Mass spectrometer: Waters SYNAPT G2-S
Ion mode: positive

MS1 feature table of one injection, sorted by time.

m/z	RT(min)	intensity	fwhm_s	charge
229.047	0.21	5.3e2	2	-
229.048	1.46	5.4e2	2	-
229.047	1.83	6.7e2	1	-
171.109	1.87	1.2e3	10	-
125.105	2.39	5.3e2	1	-
147.008	2.74	6.7e2	3	1
229.045	3.10	9.5e2	2	-
186.991	3.41	7.2e2	4	-
128.951	3.41	1.2e3	5	-
104.991	3.41	6.4e2	3	-
229.047	3.44	4.6e2	2	-
171.109	3.48	5.4e2	3	-
212.085	3.57	4.6e2	4	-
205.099	3.57	2.5e3	4	1
213.086	3.57	1.1e3	4	1
204.098	3.57	7.9e2	5	-
81.031	3.57	4.9e2	5	-
139.072	3.58	1.1e3	4	-
73.044	3.58	8.5e2	5	-
213.072	3.62	7.1e2	5	1
147.008	3.70	4.4e2	3	-
147.008	4.05	6.9e2	3	-
136.059	4.11	1.8e3	6	1
171.110	4.73	8.6e2	7	-
171.110	5.53	6.9e2	2	-
229.046	5.65	1.2e3	20	-
147.008	6.30	1.1e3	50	-
229.045	6.72	1.2e3	5	-
229.046	7.02	1.3e3	29	1
291.130	7.18	4.4e2	4	-
171.110	8.04	5.0e2	3	-
229.045	8.43	1.5e3	117	-
147.008	8.76	1.3e3	19	-
421.228	9.22	4.4e2	3	-
447.243	9.25	5.0e2	2	-
447.242	9.43	5.1e2	6	-
111.090	9.49	4.5e2	11	-
365.203	9.58	4.8e2	1	1
447.243	9.59	5.8e2	7	1
170.125	9.62	4.5e2	1	-
